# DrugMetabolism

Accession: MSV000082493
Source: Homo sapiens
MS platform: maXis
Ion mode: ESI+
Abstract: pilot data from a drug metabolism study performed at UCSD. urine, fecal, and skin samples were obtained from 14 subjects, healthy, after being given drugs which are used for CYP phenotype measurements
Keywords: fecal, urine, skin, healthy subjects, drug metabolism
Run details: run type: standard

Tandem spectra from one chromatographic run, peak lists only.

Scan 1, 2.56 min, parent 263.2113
masses: [133.064, 134.069, 157.065, 199.113, 200.115, 201.128, 202.132, 261.205, 263.211]
heights: [5, 3, 7, 11, 11, 12, 11, 100, 33]

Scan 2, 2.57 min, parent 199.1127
masses: [157.067, 172.023, 199.113]
heights: [19, 5, 100]

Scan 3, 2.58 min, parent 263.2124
masses: [133.066, 157.065, 158.063, 199.113, 200.116, 201.127, 202.133, 205.091, 227.141, 261.045, 261.205, 263.212]
heights: [4, 11, 3, 11, 8, 4, 11, 3, 2, 2, 100, 42]

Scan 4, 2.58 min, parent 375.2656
masses: [117.998, 118.086, 175.116, 244.006, 254.001, 254.967, 258.187, 260.192, 262.209, 272.988, 290.917, 294.963, 296.127, 315.171, 315.201, 335.018, 364.139, 375.263]
heights: [5, 100, 5, 8, 4, 5, 7, 12, 8, 5, 11, 5, 6, 5, 5, 8, 12, 5]

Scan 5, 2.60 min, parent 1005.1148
masses: [202.014, 206.056, 206.082, 218.014, 236.038, 237.037, 268.001, 317.806, 332.218, 366.096, 384.099, 384.806, 385.065, 385.101, 386.099, 427.127, 440.056, 454.019, 484.859, 529.034, 562.007, 597.937, 644.023, 683.916, 687.987, 745.208, 762.825, 780.462, 876.540, 884.927, 889.932, 901.853, 904.999, 914.990, 923.469]
heights: [4, 4, 16, 7, 3, 4, 4, 3, 2, 6, 100, 3, 5, 14, 10, 2, 4, 6, 4, 3, 3, 2, 2, 2, 3, 2, 2, 2, 3, 2, 2, 3, 2, 2, 3]

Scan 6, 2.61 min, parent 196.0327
masses: [148.037, 148.061, 163.051, 164.058, 175.057, 179.017, 179.036, 194.121, 196.037]
heights: [5, 6, 25, 14, 8, 6, 5, 5, 100]

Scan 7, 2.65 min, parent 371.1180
masses: [167.851, 190.924, 191.955, 205.821, 248.756, 248.877, 252.892, 258.180, 261.192, 267.138, 270.907, 280.111, 290.981, 296.929, 297.108, 298.118, 300.141, 307.993, 312.144, 313.142, 314.147, 316.149, 319.000, 336.201, 338.074, 344.118, 348.001, 348.998, 360.019, 371.116]
heights: [10, 7, 9, 9, 15, 7, 9, 11, 7, 17, 11, 9, 11, 6, 7, 9, 6, 15, 8, 50, 5, 9, 13, 6, 6, 5, 10, 11, 12, 100]

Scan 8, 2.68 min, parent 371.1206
masses: [137.098, 225.917, 228.952, 251.008, 263.174, 267.192, 267.970, 279.098, 296.145, 298.118, 299.123, 313.122, 313.161, 314.142, 330.005, 330.841, 332.958, 338.996, 348.015, 371.120]
heights: [6, 6, 5, 5, 7, 10, 7, 21, 6, 73, 19, 8, 7, 8, 8, 11, 7, 8, 5, 100]

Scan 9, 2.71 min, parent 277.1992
masses: [165.919, 174.961, 201.132, 212.868, 230.970, 262.202, 277.200]
heights: [5, 5, 5, 5, 9, 5, 100]

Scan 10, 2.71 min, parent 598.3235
masses: [283.122, 284.964, 298.066, 298.155, 299.095, 299.159, 300.165, 301.173, 302.109, 302.183, 344.116, 347.063, 370.960, 394.735, 404.888, 429.727, 494.834, 513.734, 521.895, 535.796]
heights: [3, 5, 4, 100, 2, 40, 3, 51, 3, 12, 4, 3, 4, 5, 2, 3, 2, 3, 4, 2]

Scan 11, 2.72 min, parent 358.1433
masses: [147.055, 149.073, 164.107, 167.093, 184.097, 196.061, 222.072, 267.957, 284.096, 285.112, 287.910, 288.930, 296.063, 298.077, 300.169, 326.111, 338.270, 358.140]
heights: [6, 5, 6, 6, 5, 5, 5, 6, 3, 5, 4, 6, 3, 5, 4, 5, 5, 100]

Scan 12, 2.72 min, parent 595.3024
masses: [266.129, 283.127, 294.791, 298.157, 298.204, 299.156, 300.158, 301.176, 302.179, 322.913, 330.876, 332.935, 396.020, 464.815, 490.791, 514.710, 531.978]
heights: [4, 6, 5, 100, 7, 25, 17, 28, 13, 4, 7, 5, 6, 4, 6, 3, 3]

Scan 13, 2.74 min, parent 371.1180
masses: [158.965, 192.841, 241.120, 252.118, 253.115, 257.099, 267.132, 269.075, 272.965, 279.099, 280.122, 283.097, 298.121, 299.010, 299.128, 300.120, 300.841, 312.137, 313.142, 314.105, 314.148, 329.083, 371.120]
heights: [8, 8, 10, 6, 8, 4, 12, 6, 7, 7, 10, 9, 33, 6, 22, 4, 10, 6, 53, 19, 9, 8, 100]

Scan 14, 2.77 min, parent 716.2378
masses: [190.085, 191.087, 201.010, 204.026, 218.015, 220.041, 221.034, 350.095, 368.105, 369.109, 370.108, 371.124, 372.128, 373.121]
heights: [32, 4, 10, 2, 9, 11, 3, 3, 100, 21, 7, 45, 8, 3]

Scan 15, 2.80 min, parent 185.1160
masses: [84.962, 102.966, 109.063, 128.104, 144.994, 146.958, 150.970, 154.055, 163.113, 163.940, 180.959, 181.119, 185.114]
heights: [5, 11, 6, 10, 5, 6, 8, 5, 27, 6, 10, 10, 100]

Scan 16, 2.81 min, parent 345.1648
masses: [120.080, 123.066, 136.076, 149.072, 150.074, 150.093, 151.100, 152.102, 167.093, 168.105, 179.030, 180.048, 181.057, 198.060, 199.061, 253.118, 255.096, 269.115, 270.116, 271.128, 281.076, 283.092, 284.095, 285.146, 286.144, 298.113, 300.132, 302.145, 311.118, 313.140, 315.114, 330.135, 343.149, 345.165]
heights: [3, 2, 14, 4, 3, 2, 24, 2, 1, 13, 3, 9, 4, 56, 4, 2, 1, 1, 2, 4, 1, 3, 3, 1, 1, 3, 1, 2, 2, 4, 1, 2, 22, 100]

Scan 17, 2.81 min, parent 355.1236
masses: [140.068, 149.072, 150.081, 157.954, 158.963, 163.091, 220.943, 221.062, 280.109, 281.112, 282.088, 282.121, 283.135, 285.141, 296.141, 297.148, 298.146, 299.128, 331.126, 336.251, 344.842, 355.125]
heights: [10, 40, 11, 5, 6, 14, 5, 7, 7, 10, 9, 27, 8, 17, 10, 28, 10, 8, 9, 6, 11, 100]

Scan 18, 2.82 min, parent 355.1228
masses: [149.073, 150.074, 152.090, 201.856, 203.759, 251.083, 254.128, 267.096, 270.167, 280.107, 282.134, 283.111, 285.143, 296.137, 297.150, 298.158, 299.129, 300.167, 323.117, 353.110, 355.122]
heights: [5, 8, 7, 9, 9, 7, 18, 8, 7, 18, 15, 8, 18, 26, 33, 5, 6, 9, 5, 6, 100]

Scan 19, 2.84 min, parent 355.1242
masses: [149.072, 150.078, 151.078, 152.101, 153.091, 162.076, 210.113, 220.932, 223.967, 226.943, 252.108, 254.125, 257.041, 267.095, 268.139, 269.129, 278.134, 279.115, 280.111, 281.123, 282.124, 283.164, 284.127, 285.139, 288.929, 296.142, 297.104, 297.142, 297.185, 298.089, 298.153, 299.155, 300.168, 353.085, 355.123]
heights: [17, 5, 6, 5, 4, 8, 4, 4, 5, 2, 4, 8, 4, 3, 3, 4, 5, 3, 3, 12, 36, 5, 3, 8, 3, 15, 3, 46, 5, 7, 4, 5, 21, 4, 100]

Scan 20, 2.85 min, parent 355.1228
masses: [121.088, 136.076, 143.106, 149.072, 150.072, 152.085, 161.078, 163.084, 172.949, 200.893, 227.117, 239.130, 253.115, 254.131, 266.126, 268.147, 280.107, 280.883, 281.113, 281.149, 282.126, 283.091, 283.128, 284.136, 285.142, 291.072, 296.137, 297.147, 298.161, 299.160, 300.179, 302.143, 328.135, 330.918, 335.157, 355.123]
heights: [4, 3, 3, 11, 2, 2, 3, 3, 5, 3, 4, 3, 3, 6, 2, 9, 3, 2, 4, 2, 25, 3, 7, 2, 3, 3, 11, 37, 5, 9, 6, 2, 3, 2, 2, 100]

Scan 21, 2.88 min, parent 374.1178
masses: [181.045, 190.081, 192.846, 223.033, 229.964, 232.915, 238.017, 248.992, 256.112, 260.001, 284.102, 297.106, 299.119, 303.724, 312.097, 313.099, 326.112, 327.072, 328.136, 330.969, 343.096, 344.089, 353.019, 374.117]
heights: [7, 7, 6, 6, 5, 7, 6, 5, 6, 4, 16, 6, 8, 5, 40, 29, 16, 4, 5, 5, 9, 8, 5, 100]

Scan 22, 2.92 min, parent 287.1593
masses: [90.976, 132.882, 139.066, 151.080, 152.094, 174.993, 201.115, 213.088, 219.070, 227.057, 227.964, 228.129, 231.131, 243.132, 257.119, 265.077, 266.114, 269.046, 270.122, 271.126, 272.137, 273.933, 283.093, 285.152, 287.158]
heights: [2, 1, 2, 1, 2, 2, 1, 2, 2, 1, 2, 1, 2, 1, 2, 3, 2, 2, 2, 2, 13, 2, 2, 5, 100]

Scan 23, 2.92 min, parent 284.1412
masses: [109.062, 111.081, 124.084, 140.068, 146.070, 179.992, 221.154, 233.014, 252.114, 263.035, 269.119, 272.139, 284.142]
heights: [3, 3, 3, 3, 2, 3, 2, 2, 3, 2, 8, 3, 100]

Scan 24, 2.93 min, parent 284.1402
masses: [80.945, 164.154, 238.099, 263.148, 270.128, 272.139, 284.140]
heights: [5, 6, 4, 6, 4, 3, 100]

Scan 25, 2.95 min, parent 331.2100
masses: [79.054, 93.068, 111.961, 113.070, 120.083, 136.078, 149.072, 150.093, 151.097, 152.093, 168.107, 173.085, 177.082, 180.049, 182.063, 183.063, 187.117, 248.995, 259.084, 266.087, 266.957, 268.086, 268.143, 269.127, 271.134, 273.154, 280.936, 282.125, 287.056, 297.147, 298.166, 300.163, 312.128, 316.107, 329.115, 331.209]
heights: [7, 6, 7, 8, 16, 12, 20, 35, 20, 6, 15, 9, 7, 6, 73, 7, 6, 8, 12, 5, 4, 5, 6, 5, 12, 10, 6, 10, 6, 19, 6, 7, 5, 9, 44, 100]

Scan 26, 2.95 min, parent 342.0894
masses: [123.067, 182.996, 186.873, 222.858, 244.004, 246.081, 249.150, 256.060, 270.962, 281.949, 282.133, 283.056, 284.103, 295.089, 297.098, 312.131, 315.057, 324.076, 325.070, 326.057, 327.068, 328.072, 342.090]
heights: [7, 11, 7, 7, 7, 7, 6, 5, 9, 5, 11, 6, 4, 4, 9, 5, 6, 14, 9, 7, 9, 9, 100]

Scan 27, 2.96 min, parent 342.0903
masses: [144.992, 185.079, 203.031, 222.068, 233.062, 242.041, 257.049, 267.037, 281.077, 284.047, 295.093, 309.049, 310.058, 324.063, 326.056, 327.065, 327.200, 328.063, 329.079, 340.247, 342.090]
heights: [10, 8, 8, 5, 5, 4, 4, 8, 8, 6, 6, 7, 7, 15, 6, 14, 6, 6, 6, 5, 100]

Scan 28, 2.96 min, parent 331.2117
masses: [82.943, 107.069, 149.070, 150.091, 151.099, 152.087, 160.819, 168.101, 180.050, 182.063, 183.069, 185.089, 185.895, 204.931, 206.932, 207.086, 214.927, 236.757, 258.129, 268.998, 269.298, 272.148, 273.152, 274.074, 283.129, 292.028, 295.211, 296.134, 297.155, 299.150, 315.105, 316.098, 328.099, 328.962, 329.117, 331.209]
heights: [7, 7, 24, 37, 13, 8, 6, 11, 13, 47, 6, 6, 6, 10, 6, 7, 9, 6, 13, 6, 7, 17, 10, 9, 23, 6, 6, 13, 11, 6, 13, 12, 6, 6, 100, 64]

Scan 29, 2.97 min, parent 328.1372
masses: [84.009, 118.088, 118.916, 149.070, 150.093, 151.096, 159.938, 165.022, 168.104, 180.045, 182.065, 200.974, 203.063, 211.034, 219.082, 225.090, 236.873, 236.905, 244.915, 252.112, 253.109, 265.080, 269.127, 270.141, 271.137, 280.111, 282.063, 283.124, 285.068, 285.101, 292.070, 295.138, 298.063, 313.094, 314.086, 326.092]
heights: [10, 11, 12, 23, 100, 35, 13, 12, 20, 10, 39, 11, 10, 11, 11, 10, 11, 12, 10, 27, 11, 10, 21, 26, 12, 45, 13, 10, 12, 12, 12, 24, 15, 37, 26, 20]

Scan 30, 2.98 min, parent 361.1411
masses: [91.023, 136.069, 149.088, 178.892, 179.027, 196.046, 214.054, 257.069, 270.116, 270.884, 271.127, 281.077, 281.110, 282.930, 291.942, 296.086, 297.107, 298.113, 299.121, 300.091, 300.133, 301.122, 311.119, 313.141, 314.051, 314.086, 328.109, 329.114, 330.119, 332.133, 333.298, 344.072, 345.078, 359.028, 359.128, 361.140]
heights: [3, 2, 5, 2, 4, 7, 3, 3, 2, 3, 5, 2, 4, 4, 3, 2, 15, 3, 46, 2, 3, 3, 9, 12, 4, 2, 4, 7, 3, 7, 2, 3, 3, 2, 20, 100]

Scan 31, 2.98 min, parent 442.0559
masses: [149.078, 151.097, 182.065, 183.067, 244.934, 283.130, 285.146, 330.355, 330.973, 358.102, 362.100, 363.092, 397.165, 398.271, 420.866, 430.083, 435.997]
heights: [9, 8, 100, 22, 6, 9, 10, 12, 7, 7, 22, 8, 7, 10, 10, 5, 9]

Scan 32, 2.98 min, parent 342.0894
masses: [168.070, 176.027, 203.037, 204.041, 205.035, 235.078, 261.083, 262.089, 270.052, 283.043, 289.101, 296.054, 297.063, 298.057, 299.054, 305.069, 324.070, 324.116, 325.072, 326.069, 327.071]
heights: [11, 8, 28, 2, 6, 3, 3, 5, 2, 3, 4, 5, 12, 3, 2, 2, 100, 2, 18, 19, 5]

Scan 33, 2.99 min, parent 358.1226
masses: [83.022, 136.074, 179.993, 189.101, 240.969, 267.131, 268.056, 268.106, 269.050, 271.134, 280.071, 280.873, 281.090, 283.134, 285.148, 296.103, 297.050, 297.106, 298.115, 299.119, 299.154, 304.053, 310.061, 310.118, 311.077, 311.118, 312.090, 312.128, 313.074, 313.141, 326.099, 328.113, 329.115, 332.128, 356.123, 358.124]
heights: [2, 2, 2, 1, 2, 2, 1, 7, 1, 2, 2, 1, 1, 2, 3, 51, 2, 9, 2, 10, 2, 2, 2, 12, 5, 4, 2, 1, 2, 4, 20, 2, 4, 2, 2, 100]

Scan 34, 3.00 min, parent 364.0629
masses: [145.829, 220.043, 238.923, 272.136, 283.117, 286.140, 295.097, 299.124, 300.127, 308.843, 313.141, 315.142, 330.116, 334.054, 334.941, 335.057, 336.055, 341.237, 347.020, 352.062, 353.064, 354.056, 362.148, 362.225, 364.067]
heights: [4, 4, 5, 3, 5, 4, 3, 8, 12, 4, 4, 4, 7, 48, 3, 10, 4, 5, 4, 10, 4, 3, 29, 6, 100]

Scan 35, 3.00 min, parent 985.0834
masses: [334.055, 335.055, 336.052, 352.059, 364.064, 365.069, 366.019, 366.059, 367.066, 382.072, 643.936, 644.008, 645.012, 646.010]
heights: [10, 5, 4, 2, 100, 31, 3, 33, 5, 3, 3, 40, 3, 2]

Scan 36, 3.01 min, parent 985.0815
masses: [334.051, 336.046, 352.068, 364.009, 364.064, 365.062, 366.012, 366.059, 366.264, 367.062, 467.035, 644.010, 645.013]
heights: [11, 4, 2, 3, 100, 14, 3, 34, 2, 3, 2, 38, 3]

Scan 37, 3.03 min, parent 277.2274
masses: [147.080, 171.082, 172.084, 213.128, 214.130, 215.144, 216.148, 275.221, 277.228]
heights: [3, 6, 3, 8, 6, 14, 9, 100, 22]

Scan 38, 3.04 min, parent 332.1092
masses: [248.058, 253.108, 289.085, 294.134, 295.142, 296.145, 330.112, 332.109]
heights: [2, 3, 2, 3, 19, 5, 100, 58]

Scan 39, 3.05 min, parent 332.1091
masses: [213.089, 248.057, 253.108, 254.114, 294.134, 295.142, 296.146, 330.112, 332.109]
heights: [2, 2, 3, 2, 3, 17, 4, 100, 57]

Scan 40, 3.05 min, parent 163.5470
masses: [97.046, 127.828, 133.053, 136.048, 139.055, 148.074, 151.095, 154.058, 155.065]
heights: [100, 67, 59, 90, 75, 78, 53, 75, 43]
